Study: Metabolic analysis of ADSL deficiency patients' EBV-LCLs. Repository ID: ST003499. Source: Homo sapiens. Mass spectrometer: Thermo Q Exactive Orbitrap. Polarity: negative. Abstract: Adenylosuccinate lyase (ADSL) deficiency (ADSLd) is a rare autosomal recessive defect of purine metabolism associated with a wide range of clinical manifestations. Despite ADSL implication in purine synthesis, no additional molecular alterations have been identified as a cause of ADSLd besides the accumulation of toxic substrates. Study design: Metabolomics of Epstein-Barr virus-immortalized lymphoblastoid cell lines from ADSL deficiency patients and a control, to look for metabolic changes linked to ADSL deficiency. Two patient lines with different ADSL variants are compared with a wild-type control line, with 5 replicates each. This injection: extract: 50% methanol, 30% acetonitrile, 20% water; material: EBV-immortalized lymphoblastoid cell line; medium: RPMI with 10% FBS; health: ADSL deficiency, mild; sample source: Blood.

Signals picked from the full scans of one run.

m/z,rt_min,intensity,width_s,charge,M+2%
225.077,9.24,5.8e4,13,-,-
362.140,9.24,5.5e4,9,-,-
197.975,9.26,1.2e5,19,-,-
219.164,9.26,1.1e5,19,-,-
145.062,9.26,1.0e5,16,-,-
771.065,9.26,9.4e4,6,-,-
357.940,9.26,9.0e4,18,-,-
106.981,9.26,7.6e4,21,-,-
711.994,9.26,6.6e4,8,-,-
545.012,9.26,5.5e4,5,-,-
837.011,9.26,5.1e4,11,-,-
304.980,9.26,4.8e4,6,-,-
125.004,9.28,3.6e5,15,-,-
521.034,9.28,2.9e5,14,-,-
418.001,9.28,2.7e5,19,-,-
124.013,9.28,2.7e5,16,-,-
298.972,9.28,2.5e5,20,-,-
543.016,9.28,2.2e5,15,-,-
564.998,9.28,1.3e5,19,-,-
149.061,9.28,6.9e4,83,-,-
121.992,9.28,6.6e4,19,-,-
815.027,9.28,6.4e4,11,-,-
523.030,9.28,5.1e4,11,-,-
191.020,9.28,5.0e4,28,-,-
147.030,9.30,4.4e5,31,-,-
304.071,9.30,4.2e5,28,1,-
124.122,9.30,3.5e5,69,-,-
299.969,9.30,2.5e5,21,-,-
75.009,9.30,2.5e5,106,-,-
345.098,9.30,1.6e5,25,-,-
457.994,9.30,1.3e5,20,-,-
194.049,9.30,1.1e5,19,-,-
165.996,9.30,6.3e4,24,-,-
167.035,9.30,5.9e4,44,-,-
375.950,9.32,4.2e5,23,1,14
310.997,9.32,2.8e5,24,-,-
159.066,9.32,2.2e5,105,-,-
93.019,9.32,1.0e5,39,-,-
124.047,9.32,8.4e4,9,-,-
123.970,9.32,6.8e4,19,-,-
124.029,9.32,5.5e4,15,-,-
209.082,9.32,5.5e4,34,-,-
225.796,9.32,4.9e4,15,-,-
124.023,9.34,1.7e5,11,-,-
125.013,9.34,7.0e4,19,-,-
604.991,9.34,6.1e4,6,-,-
87.020,9.34,5.0e4,18,-,-
87.009,9.36,2.7e5,11,-,-
125.900,9.38,3.0e5,11,-,-
205.832,9.38,1.6e5,101,-,-
94.993,9.38,6.6e4,34,-,-
416.962,9.38,6.6e4,9,-,-
123.045,9.38,6.4e4,52,-,-
211.061,9.38,6.0e4,30,-,-
482.933,9.38,4.7e4,8,-,-
208.985,9.41,3.1e5,15,-,-
436.114,9.41,9.9e4,10,-,-
335.936,9.41,8.5e4,13,-,-
130.045,9.41,8.1e4,15,-,-
203.093,9.41,5.6e4,34,-,-
129.092,9.43,6.6e5,9,-,-
128.035,9.43,6.6e5,31,-,-
269.964,9.43,2.2e5,13,-,-
277.048,9.45,4.3e5,9,-,-
321.050,9.45,1.2e5,13,-,-
317.040,9.45,7.3e4,7,-,-
215.033,9.47,9.2e4,16,-,-
159.030,9.47,7.8e4,49,-,-
94.977,9.47,7.0e4,19,-,-
260.980,9.47,6.6e4,21,-,-
170.043,9.49,5.6e5,14,1,-
156.067,9.49,1.9e5,111,-,-
170.082,9.49,1.3e5,102,-,-
170.102,9.49,1.2e5,52,-,-
131.048,9.49,8.1e4,11,-,-
192.026,9.49,5.9e4,11,-,-
383.013,9.49,5.9e4,9,-,-
211.098,9.49,5.5e4,44,-,-
349.163,9.49,5.4e4,10,-,-
323.084,9.49,4.9e4,6,-,-
200.986,9.49,4.8e4,10,-,-
310.115,9.51,5.8e5,10,1,-
261.109,9.51,1.7e5,9,-,-
254.026,9.51,1.3e5,14,-,-
242.052,9.51,1.1e5,21,-,-
341.980,9.51,1.1e5,14,-,-
158.046,9.51,8.9e4,24,-,-
258.982,9.51,6.8e4,18,-,-
190.010,9.51,5.3e4,10,-,-
283.091,9.53,5.0e5,10,1,-
276.008,9.53,1.1e5,11,-,-
269.213,9.53,8.0e4,49,-,-
381.994,9.53,6.7e4,6,-,-
389.056,9.53,5.5e4,9,-,-
194.059,9.53,5.0e4,13,-,-
192.088,9.53,4.9e4,9,-,-
164.035,9.55,2.7e5,81,-,-
214.033,9.55,2.3e5,14,-,-
226.039,9.55,1.0e5,11,-,-
343.064,9.55,7.8e4,23,-,-
